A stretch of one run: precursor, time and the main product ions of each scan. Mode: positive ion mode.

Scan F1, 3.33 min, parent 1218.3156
390.0470 37
534.0793 26
552.1000 21
714.1489 100
715.1548 55
716.1534 18
876.2079 66
877.2086 21
1038.2572 20
1218.3202 64

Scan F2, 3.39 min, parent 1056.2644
390.0429 40
408.0516 10
534.0852 19
552.0936 22
714.1494 100
715.1526 25
876.2007 21
877.2060 12
1038.2443 8
1056.2599 50

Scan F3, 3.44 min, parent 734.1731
348.0865 48
349.0878 9
374.0673 24
390.0385 21
408.0538 100
409.0556 28
552.0961 8
622.0289 8
732.1564 14
734.1705 17

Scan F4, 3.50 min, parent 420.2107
112.1126 31
146.0958 100
147.0998 12
175.1184 6
180.1064 6
259.1809 38
289.1140 6
307.1259 14
309.0678 6
340.1796 6

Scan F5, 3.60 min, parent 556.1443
205.1191 2
348.0858 39
349.0920 10
374.0661 68
375.0696 13
376.0692 4
392.0757 64
393.0781 10
554.1327 8
556.1436 100

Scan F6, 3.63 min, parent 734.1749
348.0889 37
374.0647 31
375.0691 13
390.0421 100
391.0464 27
408.0540 99
409.0534 21
552.0965 28
732.1619 20
734.1729 37

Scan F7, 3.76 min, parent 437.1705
318.0485 6
323.0865 6
336.0636 6
349.0695 15
378.0997 100
379.0945 22
390.1513 5
420.1440 41
421.1430 6
437.1693 8

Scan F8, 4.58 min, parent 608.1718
107.0870 4
279.1613 3
549.1578 24
550.1597 10
565.1504 4
593.1755 4
605.2997 3
606.1485 3
606.1777 5
608.1726 100

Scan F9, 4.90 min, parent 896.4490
136.0753 89
217.1181 100
547.2814 47
625.2932 64
625.7941 56
681.8334 43
682.3341 47
763.3597 61
864.4071 79
865.4001 48

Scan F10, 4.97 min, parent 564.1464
159.1201 4
253.1961 5
431.2720 7
503.1358 8
505.1292 50
506.1338 20
507.1466 6
525.3159 10
562.1367 5
564.1449 100

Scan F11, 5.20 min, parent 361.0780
159.1138 4
302.0809 8
304.0961 9
312.0689 4
328.0607 9
330.0746 8
348.0850 100
349.0905 17
350.0932 8
359.2589 4

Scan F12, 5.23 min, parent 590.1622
472.1349 3
517.1312 1
529.1516 4
530.1599 1
531.1487 45
532.1525 16
533.1506 3
563.2940 1
588.1650 5
590.1598 100

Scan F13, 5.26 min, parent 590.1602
409.1627 1
472.1324 3
473.1352 1
529.1502 4
530.1467 1
531.1476 51
532.1492 20
533.1539 2
588.1642 8
590.1603 100

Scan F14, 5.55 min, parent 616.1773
162.0544 1
498.1566 4
543.1440 1
555.1664 2
556.1746 2
557.1618 40
558.1654 14
559.1726 4
614.1806 7
616.1768 100

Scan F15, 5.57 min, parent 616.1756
498.1475 3
499.1578 1
543.1468 1
555.1672 3
556.1666 1
557.1621 44
558.1650 18
559.1667 4
614.1793 5
616.1758 100

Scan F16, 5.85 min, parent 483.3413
149.0921 12
150.0863 9
158.0943 7
175.0371 8
176.9014 8
189.1296 12
191.1444 8
321.0669 8
481.2928 15
483.3438 100

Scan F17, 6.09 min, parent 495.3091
116.0595 3
123.1154 3
137.0593 5
149.0945 3
174.1305 3
184.0736 4
203.1437 3
293.1126 3
435.1830 3
495.3085 100

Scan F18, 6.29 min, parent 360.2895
119.0498 6
178.0634 4
181.0932 6
206.9655 4
229.0569 4
238.9180 5
281.9648 4
316.3008 5
319.8526 4
360.2891 100

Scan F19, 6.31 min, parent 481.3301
123.1241 4
166.0856 4
199.1499 5
230.1231 4
231.2061 5
443.8167 4
463.3371 4
464.3278 4
479.3131 4
481.3252 100

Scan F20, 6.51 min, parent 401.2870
98.9628 4
116.9697 4
133.9740 4
133.9959 3
213.0230 3
291.0437 3
296.2951 79
297.2979 31
345.1974 4
401.2875 100

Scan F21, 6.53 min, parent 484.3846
117.0722 87
121.0654 62
166.0860 100
173.1329 85
188.1552 79
225.1651 63
351.2317 74
403.7564 70
431.2994 68
439.3230 90

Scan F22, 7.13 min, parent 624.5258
351.9606 2
393.9712 3
413.9764 2
455.9870 3
475.9961 2
477.9879 5
540.0058 10
541.0125 1
558.0150 4
622.0285 100

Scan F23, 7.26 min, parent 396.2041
173.0114 43
185.0087 59
187.0257 56
189.0043 59
203.0217 49
215.0573 100
284.0895 84
286.0861 38
353.1777 39
371.1882 95

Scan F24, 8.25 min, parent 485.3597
137.0785 2
174.9861 2
187.0348 11
188.0456 2
189.0389 2
467.3069 3
467.3736 2
483.3095 2
483.3660 2
485.3607 100

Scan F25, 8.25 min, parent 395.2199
131.0019 27
148.9609 32
158.9958 28
170.9949 26
173.0105 24
174.9889 100
177.0049 27
189.0048 80
191.0022 30
203.0203 21

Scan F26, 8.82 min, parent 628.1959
223.0621 44
224.0650 16
225.0433 35
285.0079 36
299.0605 60
300.0620 14
355.0694 100
356.0695 24
359.0264 17
371.0959 15

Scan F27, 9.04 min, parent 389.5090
115.9618 4
121.0250 5
133.9726 8
149.0227 100
149.1349 4
150.0299 4
205.9574 4
225.0390 4
289.9436 4
387.2380 12

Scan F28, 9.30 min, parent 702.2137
167.0558 32
223.0619 44
285.0108 28
299.0640 57
355.0690 100
356.0703 37
359.0287 56
360.0299 25
371.0992 31
429.0901 24

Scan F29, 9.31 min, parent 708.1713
177.1630 10
184.0721 95
224.0679 14
286.0008 11
339.0223 11
356.0659 18
357.0606 23
373.1060 11
622.0282 15
708.1688 100

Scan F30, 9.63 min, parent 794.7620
266.2866 26
268.2626 11
284.2947 35
298.3073 8
302.3051 19
443.3089 9
534.5249 100
535.5190 30
552.5360 60
553.5512 21

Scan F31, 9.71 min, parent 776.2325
223.0655 34
285.0080 20
299.0607 52
355.0711 100
356.0683 21
359.0291 34
360.0283 25
371.1022 30
373.0762 21
429.0877 19

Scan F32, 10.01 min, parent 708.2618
651.2042 9
653.2065 8
667.2366 100
668.2399 46
668.7437 7
669.2340 55
670.2318 17
671.2196 5
685.2464 9
687.2476 7

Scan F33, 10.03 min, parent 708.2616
333.0714 6
433.1179 5
651.2021 11
667.2363 100
668.2402 33
669.2351 45
670.2336 10
671.2185 6
685.2437 13
687.2468 6

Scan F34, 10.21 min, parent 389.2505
116.9734 9
138.9058 7
151.0460 8
181.0976 6
190.9055 6
248.0589 5
331.1037 6
387.2292 24
387.2694 14
389.2513 100

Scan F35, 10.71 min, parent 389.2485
159.0166 6
176.1145 5
184.9216 6
209.0109 6
237.0681 6
287.1471 6
332.2209 5
387.2368 18
387.2647 10
389.2482 100

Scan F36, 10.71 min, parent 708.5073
495.2721 66
551.3262 100
552.3287 34
607.3968 53
608.3891 28
663.4529 47
664.4581 44
706.1445 66
706.4783 69
706.8118 40

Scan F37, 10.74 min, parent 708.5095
439.2002 20
495.2655 99
496.2691 26
551.3278 100
552.3306 35
607.3904 82
608.3956 35
609.3975 9
663.4515 68
664.4585 32

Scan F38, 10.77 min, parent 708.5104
439.2037 25
495.2659 85
496.2675 23
551.3295 100
552.3309 37
607.3918 74
608.3925 33
609.3981 9
663.4540 49
664.4583 26

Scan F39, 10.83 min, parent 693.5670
82.9398 6
148.9329 6
230.0032 8
239.0181 6
281.1274 6
324.7758 6
329.0315 6
446.7586 6
525.3530 6
693.5645 100

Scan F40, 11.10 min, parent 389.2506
151.9707 7
176.0371 5
191.0721 6
215.1269 9
252.0917 6
387.2387 20
387.2661 22
389.2493 100

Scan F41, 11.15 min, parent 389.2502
134.9988 5
254.9807 7
255.1324 7
332.2072 5
341.1909 6
386.2266 6
387.2050 10
387.2333 20
387.2760 13
389.2506 100

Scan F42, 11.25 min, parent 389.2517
109.0771 5
143.9970 5
203.0458 5
387.2620 23
389.2469 100

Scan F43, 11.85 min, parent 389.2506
98.0709 8
162.0495 10
220.0729 6
233.0254 5
256.0312 7
280.1006 5
387.2351 15
389.2503 100

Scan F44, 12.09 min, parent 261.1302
122.0639 6
123.0423 6
124.0734 6
149.0648 6
162.1029 8
175.0885 8
179.1287 6
189.0899 12
191.1227 7
261.1281 100

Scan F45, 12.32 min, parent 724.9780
582.0173 10
602.0209 7
681.9473 10
683.9542 22
685.9471 5
701.9604 100
702.9646 16
703.9604 53
704.9644 5
711.9564 16

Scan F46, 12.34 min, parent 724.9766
582.0119 9
602.0212 8
681.9574 9
683.9554 24
685.9486 5
701.9609 100
702.9642 17
703.9565 47
711.9565 8
724.9717 4

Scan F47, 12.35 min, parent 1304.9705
622.0227 3
683.9456 17
685.9494 8
701.9622 100
702.9588 15
703.9590 44
704.9664 4
711.9551 9
713.9482 4
1304.9612 20

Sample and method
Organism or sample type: Mus musculus
Mass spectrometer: impact
Study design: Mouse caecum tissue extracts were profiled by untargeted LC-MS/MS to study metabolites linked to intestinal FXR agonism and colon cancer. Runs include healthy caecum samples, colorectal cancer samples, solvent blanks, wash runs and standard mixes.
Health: healthy
Material: caecum tissue
Method: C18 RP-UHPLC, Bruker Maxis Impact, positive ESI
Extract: methanol-water (1:1)
Title: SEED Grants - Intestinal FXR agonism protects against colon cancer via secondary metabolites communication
